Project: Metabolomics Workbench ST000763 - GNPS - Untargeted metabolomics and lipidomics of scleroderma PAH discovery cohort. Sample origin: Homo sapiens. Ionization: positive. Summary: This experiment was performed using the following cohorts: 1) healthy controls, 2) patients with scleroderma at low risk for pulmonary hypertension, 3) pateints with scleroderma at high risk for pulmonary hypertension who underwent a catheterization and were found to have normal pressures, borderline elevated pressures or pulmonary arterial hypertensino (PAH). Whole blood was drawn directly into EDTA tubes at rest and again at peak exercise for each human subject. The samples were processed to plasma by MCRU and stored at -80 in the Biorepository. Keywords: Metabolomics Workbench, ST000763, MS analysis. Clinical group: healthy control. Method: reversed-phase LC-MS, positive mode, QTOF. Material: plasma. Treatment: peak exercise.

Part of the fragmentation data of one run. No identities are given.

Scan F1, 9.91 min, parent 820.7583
803.7012 [0.596]
603.5258 [0.452]
577.5090 [0.381]
575.4944 [0.897]
574.4902 [0.631]
549.4781 [0.442]
548.4752 [0.379]
547.4641 [1.000]
546.4594 [0.827]
525.4789 [0.571]
524.4750 [0.597]
523.4645 [0.940]
522.4594 [0.782]
521.4505 [0.603]

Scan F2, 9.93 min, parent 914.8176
914.8085 [1.000]
911.8891 [0.013]
897.7498 [0.077]
615.4962 [0.021]
603.5329 [0.329]
601.5147 [0.064]
599.5011 [0.007]
88.1132 [0.457]

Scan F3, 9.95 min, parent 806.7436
789.6935 [0.110]
589.5179 [0.530]
577.5162 [0.047]
575.5010 [0.235]
563.5032 [0.403]
561.4865 [0.922]
549.4865 [0.186]
547.4711 [1.000]
535.4722 [0.607]
533.4554 [0.575]
521.4561 [0.694]
519.4402 [0.251]
509.4552 [0.970]
507.4400 [0.688]

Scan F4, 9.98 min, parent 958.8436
941.7563 [0.091]
941.7272 [0.027]
900.7104 [0.216]
876.7097 [1.000]
875.7150 [0.044]
873.6870 [0.168]
637.5170 [0.045]
625.5219 [0.049]
611.5104 [0.043]
611.4702 [0.024]
609.4974 [0.022]
599.5005 [0.025]
102.1283 [0.024]
88.1141 [0.036]

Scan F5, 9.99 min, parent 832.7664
815.7120 [0.230]
601.5192 [0.140]
589.5165 [0.111]
587.5027 [0.448]
575.5035 [0.220]
573.4873 [0.672]
561.4869 [0.718]
559.4716 [0.318]
549.4868 [0.086]
547.4720 [0.500]
545.4556 [0.069]
537.4866 [0.099]
535.4712 [1.000]
533.4559 [0.272]

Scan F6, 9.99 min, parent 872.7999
855.7328 [1.000]
837.7223 [0.159]
603.5247 [0.069]
601.5090 [0.381]
600.5054 [0.292]
599.4940 [0.683]
598.4901 [0.543]
597.4875 [0.156]
577.5088 [0.722]
576.5053 [0.689]
575.4946 [0.845]
574.4894 [0.660]
573.4830 [0.414]
572.4752 [0.178]

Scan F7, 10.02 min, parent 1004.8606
1004.8530 [1.000]
228.2718 [0.007]
102.1283 [0.190]

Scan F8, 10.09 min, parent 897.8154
880.7450 [0.901]
626.5217 [0.359]
624.5066 [0.445]
623.5018 [0.198]
604.5363 [0.164]
602.5211 [0.321]
600.5059 [0.408]
599.5023 [0.208]
598.4909 [0.457]
597.4872 [0.231]
576.5059 [1.000]
575.5025 [0.673]
550.4894 [0.264]
549.4860 [0.170]

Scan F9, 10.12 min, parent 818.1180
801.2728 [0.138]
800.8314 [0.092]
800.7867 [0.384]
800.7612 [0.077]
523.4661 [0.112]
518.5275 [1.000]
252.2645 [0.155]

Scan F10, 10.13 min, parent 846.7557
846.7490 [0.724]
844.0500 [0.071]
829.7240 [0.507]
811.7155 [0.100]
603.5295 [0.089]
601.5145 [0.749]
577.5138 [0.112]
575.4987 [0.826]
573.4832 [0.913]
549.4841 [1.000]
547.4682 [0.708]
313.2735 [0.053]
263.2366 [0.130]
237.2208 [0.042]

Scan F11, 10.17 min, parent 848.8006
831.7347 [0.352]
603.5256 [0.266]
602.5215 [0.169]
577.5094 [0.488]
576.5057 [0.387]
575.4943 [1.000]
574.4899 [0.774]
573.4859 [0.219]
553.5086 [0.304]
552.5062 [0.285]
551.4943 [0.650]
550.4900 [0.528]
549.4813 [0.421]
548.4735 [0.238]

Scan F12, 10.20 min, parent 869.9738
866.9470 [0.726]
852.7379 [0.332]
852.7150 [0.664]
782.5760 [0.509]
782.5582 [0.276]
599.5074 [0.557]
596.4761 [1.000]
588.5999 [0.736]
578.5122 [0.274]
576.5098 [0.328]
574.4888 [0.654]
573.5029 [0.454]
264.2711 [0.444]
88.1140 [0.413]

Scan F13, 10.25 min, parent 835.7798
590.5207 [0.240]
578.5220 [0.766]
577.5176 [0.357]
576.5060 [0.648]
575.5017 [0.287]
564.5051 [0.339]
562.4904 [1.000]
561.4862 [0.477]
550.4897 [0.302]
548.4755 [0.178]
538.4899 [0.736]
537.4864 [0.400]
536.4745 [0.439]
535.4711 [0.244]

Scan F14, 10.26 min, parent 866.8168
866.8077 [1.000]
864.0427 [0.015]
863.9576 [0.007]
610.4893 [0.006]
586.4898 [0.007]
584.4682 [0.007]
579.5331 [0.008]
577.5171 [0.006]
551.5022 [0.011]
88.1131 [0.544]

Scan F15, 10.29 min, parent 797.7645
580.5372 [0.182]
579.5320 [0.050]
552.5054 [0.552]
551.5035 [0.227]
524.4750 [1.000]
523.4717 [0.536]
496.4437 [0.184]
495.4399 [0.113]
239.2384 [0.015]

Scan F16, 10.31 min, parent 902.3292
902.3226 [1.000]
884.7634 [0.205]
628.5326 [0.197]
627.5223 [0.165]
613.8919 [0.263]
602.5120 [0.164]
601.5089 [0.226]
600.5021 [0.111]
597.8633 [0.482]
581.5372 [0.077]
580.5254 [0.570]
579.5235 [0.627]
578.5220 [0.344]
577.5128 [0.104]

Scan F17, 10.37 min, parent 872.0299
857.7432 [0.181]
854.8342 [0.406]
854.7366 [0.812]
784.7228 [0.173]
601.5251 [0.227]
598.5089 [0.151]
578.5443 [0.148]
576.5073 [1.000]
574.5961 [0.296]
574.5024 [0.850]
574.4788 [0.222]
552.5189 [0.435]
547.4725 [0.289]
264.2670 [0.451]

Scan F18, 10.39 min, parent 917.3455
917.3442 [0.944]
914.4164 [0.025]
615.8986 [0.012]
614.8970 [0.154]
613.8912 [0.754]
612.8847 [1.000]
611.8801 [0.232]
610.9266 [0.014]
610.8760 [0.012]

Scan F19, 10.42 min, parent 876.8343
859.7658 [0.326]
605.5430 [0.130]
604.5377 [0.146]
603.5262 [0.989]
602.5233 [0.827]
601.5203 [0.250]
581.5392 [0.079]
580.5392 [0.074]
579.5261 [0.846]
578.5229 [0.795]
577.5121 [1.000]
576.5080 [0.794]
575.5023 [0.342]
574.4921 [0.090]

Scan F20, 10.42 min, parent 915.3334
915.3307 [1.000]
912.4027 [0.009]
614.8920 [0.016]
613.8893 [0.116]
612.8843 [0.300]
611.8790 [0.447]
610.8724 [0.445]
609.8660 [0.047]

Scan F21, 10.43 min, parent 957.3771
957.3659 [1.000]
954.7337 [0.022]
675.5241 [0.023]
653.5238 [0.041]
652.5355 [0.023]
613.8845 [0.022]
612.8807 [0.024]
611.8851 [0.035]
610.8834 [0.066]
603.5112 [0.018]
100.1136 [0.048]
88.1098 [0.021]
74.0996 [0.037]
59.0625 [0.035]

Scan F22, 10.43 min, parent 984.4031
984.4043 [1.000]
981.2441 [0.007]
102.1283 [0.026]
100.1133 [0.009]
89.1176 [0.005]
88.1133 [0.106]

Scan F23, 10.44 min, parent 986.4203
986.4166 [1.000]
103.1316 [0.008]
102.1281 [0.041]
88.1131 [0.106]

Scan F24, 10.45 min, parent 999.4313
999.4302 [1.000]
946.7045 [0.018]
939.7668 [0.014]
939.7366 [0.027]
917.7779 [0.018]
905.7585 [0.018]
894.8748 [0.045]
601.5261 [0.037]
116.1454 [0.032]
103.1359 [0.016]
102.1282 [0.160]
100.1138 [0.022]
89.1183 [0.012]
88.1147 [0.034]

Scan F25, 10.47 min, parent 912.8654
895.7721 [0.288]
894.8668 [0.549]
830.7327 [0.063]
639.5306 [0.076]
630.6174 [0.114]
627.5368 [0.087]
625.5201 [0.245]
614.6212 [0.087]
613.5173 [0.212]
611.5036 [0.117]
591.5351 [1.000]
565.5217 [0.136]
287.2383 [0.097]
264.2685 [0.062]

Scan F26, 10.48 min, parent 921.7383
921.7334 [1.000]
918.7847 [0.008]
903.8922 [0.007]
615.9029 [0.007]
578.5209 [0.027]
577.5137 [0.023]
576.5062 [0.008]
102.1297 [0.006]
89.1165 [0.020]
88.1133 [0.177]

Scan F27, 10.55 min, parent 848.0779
830.8252 [0.923]
812.6884 [0.101]
576.5143 [0.512]
575.5064 [0.682]
574.4999 [0.341]
574.4684 [0.085]
573.5031 [0.170]
551.5139 [0.161]
551.4864 [0.877]
550.4876 [0.167]
549.4764 [0.083]
548.5836 [0.667]
548.4671 [1.000]

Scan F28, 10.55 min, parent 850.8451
848.0659 [0.026]
833.7610 [0.056]
605.5506 [0.134]
579.5304 [0.162]
579.0955 [0.019]
577.5169 [1.000]
575.6776 [0.022]
551.5015 [0.766]
549.4874 [0.268]
313.2747 [0.028]
265.2529 [0.033]
239.2377 [0.041]

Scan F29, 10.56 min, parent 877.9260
875.0032 [0.057]
860.7783 [0.210]
606.5471 [0.090]
604.5365 [0.879]
603.5323 [0.617]
580.5310 [0.100]
580.1005 [0.045]
579.5273 [0.185]
578.5201 [1.000]
577.5165 [0.802]
576.5070 [0.166]
575.5037 [0.086]
266.2570 [0.034]
265.2534 [0.065]

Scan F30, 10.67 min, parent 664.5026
647.5609 [0.066]
629.5446 [0.065]
629.5211 [0.016]
608.3963 [0.054]
577.4202 [0.045]
552.3376 [0.028]
496.2700 [0.032]
377.2530 [0.016]
369.3513 [1.000]
243.2086 [0.019]
229.1936 [0.017]
161.1357 [0.026]
147.1143 [0.018]
102.1277 [0.017]

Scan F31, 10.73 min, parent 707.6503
707.6411 [1.000]
690.7133 [0.147]
672.7020 [0.036]
630.5400 [0.098]
410.3981 [0.009]
409.3766 [0.038]
370.3594 [0.045]
369.3530 [0.222]
219.2068 [0.023]
88.1123 [0.018]
59.0635 [0.214]

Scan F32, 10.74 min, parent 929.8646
912.8091 [0.520]
656.5702 [0.110]
630.5526 [0.357]
629.5488 [0.158]
628.5372 [0.862]
627.5345 [0.408]
608.5693 [0.928]
607.5670 [0.498]
606.5536 [1.000]
605.5509 [0.530]
580.5373 [0.092]
342.3083 [0.083]
341.3050 [0.138]
287.2370 [0.107]

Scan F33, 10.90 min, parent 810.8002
810.7902 [0.611]
793.7656 [0.118]
768.5907 [0.026]
750.5777 [0.562]
565.5593 [0.126]
551.5084 [0.112]
537.5242 [1.000]
523.4796 [0.028]
382.2369 [0.034]
381.2374 [0.043]
370.3533 [0.098]
369.3524 [0.102]
321.2104 [0.051]
184.0731 [0.121]

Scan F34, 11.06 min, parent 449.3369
449.3401 [1.000]
407.2149 [0.017]
362.2570 [0.008]
350.3421 [0.088]
151.0706 [0.005]
127.0862 [0.014]
102.1289 [0.103]
88.1137 [0.018]
59.0626 [0.359]

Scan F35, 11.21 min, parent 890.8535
890.8457 [1.000]
873.8239 [0.093]
673.6505 [0.030]
647.6312 [0.035]
645.6173 [0.133]
619.6000 [0.107]
617.5856 [0.354]
603.5331 [0.058]
593.5864 [0.356]
591.5684 [0.323]
589.5526 [0.064]
577.5181 [0.016]
575.5020 [0.060]
547.4715 [0.028]

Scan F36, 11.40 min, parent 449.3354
449.3420 [1.000]
432.3033 [0.007]
431.4366 [0.006]
431.3553 [0.010]
389.0037 [0.009]
366.2356 [0.006]
350.3383 [0.011]
348.2072 [0.009]
347.1754 [0.007]
328.9265 [0.008]
283.1625 [0.009]
102.1286 [0.058]
88.1132 [0.015]
59.0626 [0.483]

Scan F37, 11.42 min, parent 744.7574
744.7609 [1.000]
727.7313 [0.394]
727.5225 [0.024]
726.7736 [0.030]
709.5069 [0.028]
691.5176 [0.044]
684.8201 [0.030]
629.5496 [0.049]
603.5306 [0.041]
543.5784 [0.043]
464.5192 [0.032]
447.4916 [0.131]
279.2322 [0.024]
184.0706 [0.042]

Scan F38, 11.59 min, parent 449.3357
449.3404 [1.000]
366.2133 [0.006]
348.3238 [0.005]
102.1281 [0.042]
88.1120 [0.011]
59.0630 [0.456]

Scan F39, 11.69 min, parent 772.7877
772.7883 [1.000]
755.7595 [0.709]
643.6350 [0.030]
571.6151 [0.030]
531.5143 [0.015]
517.4952 [0.015]
492.5491 [0.053]
475.5238 [0.337]
298.2738 [0.033]
279.2325 [0.031]
139.1475 [0.012]
125.1327 [0.016]
111.1176 [0.019]
97.1022 [0.017]

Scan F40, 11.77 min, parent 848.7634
848.7651 [1.000]
831.7340 [0.008]
603.5342 [0.050]
577.5173 [0.126]
576.5065 [0.006]
575.5016 [0.274]
551.5025 [0.080]
549.4860 [0.204]
547.4766 [0.005]

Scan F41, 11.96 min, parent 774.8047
774.8057 [1.000]
757.7739 [0.198]
739.7740 [0.018]
492.5488 [0.053]
477.5356 [0.017]
475.5233 [0.450]
300.2894 [0.025]
281.2475 [0.021]
263.2374 [0.025]
245.2260 [0.016]
223.2414 [0.014]
125.1321 [0.020]
111.1168 [0.022]
97.1017 [0.023]

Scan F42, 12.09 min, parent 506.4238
506.4207 [0.409]
489.5460 [0.021]
116.1438 [1.000]
102.1291 [0.049]
88.1133 [0.158]
74.0981 [0.012]

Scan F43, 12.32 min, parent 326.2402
309.2284 [0.139]
309.1525 [0.020]
266.9847 [0.023]
265.9859 [0.065]
265.9582 [0.039]
243.1889 [0.024]
239.1503 [0.095]
225.1218 [0.031]
223.9780 [0.021]
107.9663 [0.023]
102.1282 [0.043]
89.1165 [0.062]
88.1133 [1.000]
84.0815 [0.020]

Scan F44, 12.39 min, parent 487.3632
487.3620 [1.000]
427.0349 [0.024]
400.3014 [0.019]
329.2447 [0.024]
102.1280 [0.049]
97.0773 [0.061]
89.1176 [0.040]
88.1134 [0.303]
59.0607 [0.005]

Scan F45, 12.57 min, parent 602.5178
602.5175 [1.000]
585.3472 [0.011]
555.2691 [0.006]
542.8278 [0.006]
540.8483 [0.008]
525.2419 [0.012]
525.2158 [0.024]
441.3810 [0.011]
385.3186 [0.008]
384.3353 [0.005]
217.1199 [0.010]
128.9542 [0.005]
88.1129 [0.472]

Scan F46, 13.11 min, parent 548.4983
548.5032 [0.947]
531.4745 [0.142]
489.2481 [0.043]
475.4137 [1.000]
419.3509 [0.765]
317.1061 [0.019]
219.1750 [0.027]
205.1224 [0.029]
167.0702 [0.188]
163.1111 [0.053]
149.0593 [0.331]
107.0491 [0.143]
102.1281 [0.047]
88.1126 [0.025]

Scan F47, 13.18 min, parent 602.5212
602.5174 [1.000]
585.4528 [0.009]
537.2389 [0.011]
525.2222 [0.016]
441.3838 [0.016]
385.3221 [0.006]
384.3160 [0.009]
88.1130 [0.450]

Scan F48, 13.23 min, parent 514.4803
514.4825 [1.000]
497.3870 [0.018]
479.4152 [0.014]
413.2655 [0.426]
289.9694 [0.020]
240.9511 [0.012]
116.1448 [0.011]
102.1299 [0.021]
88.1129 [0.805]

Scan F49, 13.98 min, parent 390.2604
390.2602 [1.000]
373.3200 [0.204]
355.2880 [0.188]
355.0748 [0.050]
349.0584 [0.078]
348.9887 [0.052]
330.0005 [0.041]
329.9622 [0.071]
329.8956 [0.046]
307.1830 [0.046]
307.1710 [0.040]
239.0576 [0.043]
102.1275 [0.076]
88.1132 [0.275]

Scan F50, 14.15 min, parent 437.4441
437.4465 [0.755]
420.3156 [0.027]
392.2864 [0.067]
377.2463 [0.115]
377.1974 [0.038]
354.2144 [0.017]
354.1647 [0.025]
350.3434 [0.135]
350.2169 [0.052]
336.1880 [0.022]
150.0269 [0.031]
149.0244 [0.059]
102.1283 [0.052]
88.1131 [1.000]

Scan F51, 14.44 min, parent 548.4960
548.5019 [0.932]
531.4781 [0.149]
489.2498 [0.055]
475.4126 [1.000]
419.3513 [0.832]
317.1062 [0.029]
219.1743 [0.032]
205.1211 [0.029]
167.0700 [0.212]
163.1127 [0.043]
149.0590 [0.345]
107.0492 [0.152]
102.1287 [0.049]
88.1125 [0.024]

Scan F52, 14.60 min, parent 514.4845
514.4811 [1.000]
454.2182 [0.013]
429.2481 [0.016]
413.2663 [0.529]
301.1354 [0.031]
271.9592 [0.020]
240.9467 [0.012]
149.0211 [0.010]
116.1436 [0.019]
102.1298 [0.023]
88.1129 [0.826]

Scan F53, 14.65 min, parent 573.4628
573.4650 [1.000]
556.4225 [0.019]
440.3809 [0.011]
415.2715 [0.011]
413.2647 [0.021]
412.3470 [0.011]
384.3291 [0.008]
384.3151 [0.008]
356.2991 [0.008]
356.2841 [0.008]
252.9848 [0.011]
182.1669 [0.007]
88.1124 [0.011]
59.0631 [0.207]

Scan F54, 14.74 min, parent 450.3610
433.3381 [0.029]
433.2108 [0.026]
415.3467 [0.018]
391.2856 [0.102]
367.2071 [0.025]
365.1045 [0.084]
363.2229 [0.030]
363.2059 [0.024]
149.0229 [0.069]
102.1283 [0.087]
88.1133 [0.114]
60.0840 [0.145]
60.0660 [0.102]
59.0630 [1.000]

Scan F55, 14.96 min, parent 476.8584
459.2750 [0.143]
433.0342 [0.278]
432.9785 [0.139]
416.9405 [0.204]
416.9130 [0.341]
416.8467 [0.273]
414.8340 [0.102]
398.8464 [1.000]
372.9322 [0.516]
269.0383 [0.411]
263.0143 [0.325]
128.9530 [0.493]
88.1135 [0.298]
86.0964 [0.031]

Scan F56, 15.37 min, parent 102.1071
84.0819 [0.011]
74.0979 [0.187]
72.0827 [0.048]
60.0838 [0.812]
60.0472 [1.000]
59.8994 [0.015]
58.0679 [0.297]
57.0726 [0.033]
53.0052 [0.024]

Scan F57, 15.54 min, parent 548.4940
548.5017 [0.968]
531.4738 [0.142]
489.2506 [0.062]
475.4140 [1.000]
419.3510 [0.826]
317.1052 [0.024]
219.1738 [0.023]
205.1205 [0.034]
167.0699 [0.188]
163.1110 [0.047]
149.0595 [0.357]
107.0501 [0.151]
102.1276 [0.050]
88.1126 [0.034]

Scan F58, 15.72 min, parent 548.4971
548.5017 [0.930]
531.4766 [0.137]
489.2493 [0.069]
475.4131 [1.000]
419.3503 [0.824]
317.1071 [0.028]
219.1732 [0.024]
205.1207 [0.029]
167.0699 [0.180]
163.1109 [0.048]
149.0592 [0.341]
107.0489 [0.151]
102.1285 [0.046]
88.1123 [0.023]

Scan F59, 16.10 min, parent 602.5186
602.5172 [1.000]
585.4044 [0.007]
525.2177 [0.017]
498.8479 [0.027]
441.3878 [0.006]
217.1223 [0.015]
212.1203 [0.007]
88.1131 [0.418]

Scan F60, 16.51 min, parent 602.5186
602.5167 [1.000]
542.8437 [0.005]
537.2661 [0.012]
525.2163 [0.017]
515.3384 [0.005]
462.8087 [0.006]
441.3860 [0.006]
385.3261 [0.009]
384.3086 [0.008]
217.1238 [0.006]
212.1168 [0.011]
88.1131 [0.448]

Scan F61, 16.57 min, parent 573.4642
573.4669 [1.000]
538.3281 [0.013]
522.2968 [0.022]
515.1925 [0.022]
453.1838 [0.007]
413.2740 [0.018]
356.2907 [0.015]
355.2785 [0.010]
253.9862 [0.005]
182.1598 [0.007]
88.1123 [0.007]
59.0630 [0.170]

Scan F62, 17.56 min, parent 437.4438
437.4458 [0.789]
420.3337 [0.020]
419.2601 [0.015]
392.2868 [0.062]
377.2465 [0.078]
377.1951 [0.039]
354.2021 [0.012]
350.3428 [0.155]
350.2195 [0.054]
256.9671 [0.016]
150.0250 [0.023]
149.0219 [0.049]
102.1282 [0.041]
88.1132 [1.000]

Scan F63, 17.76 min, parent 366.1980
366.1989 [0.328]
348.9786 [0.013]
331.9532 [0.015]
296.9157 [0.013]
283.2142 [0.011]
283.1761 [0.015]
283.1420 [0.013]
282.1793 [0.017]
279.1785 [0.024]
279.0932 [1.000]
223.1006 [0.017]
201.0450 [0.091]
181.0588 [0.011]
88.1133 [0.425]

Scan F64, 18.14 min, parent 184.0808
184.0819 [0.323]
143.0549 [0.459]
143.0194 [0.044]
142.0963 [0.088]
127.0869 [0.040]
125.1068 [0.037]
124.0239 [0.724]
101.9489 [0.041]
101.1084 [0.150]
101.0087 [0.525]
84.0818 [0.161]
84.0482 [0.031]
82.9987 [1.000]
59.0626 [0.070]

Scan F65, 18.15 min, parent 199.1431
199.1432 [1.000]
181.1182 [0.071]
181.0293 [0.087]
180.9828 [0.105]
158.0121 [0.363]
157.9734 [0.432]
157.0970 [0.404]
140.0022 [0.251]
139.0864 [0.078]
116.9497 [0.125]
115.0508 [0.109]
113.9861 [0.070]
98.9754 [0.892]
56.9675 [0.097]

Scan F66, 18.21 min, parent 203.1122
203.1126 [0.407]
186.1196 [0.081]
173.1065 [0.151]
161.0691 [0.072]
159.0869 [0.057]
143.0555 [1.000]
143.0185 [0.192]
128.9518 [0.089]
125.0276 [0.078]
119.0221 [0.093]
102.0908 [0.126]
102.0085 [0.067]
101.0084 [0.840]
82.9987 [0.979]
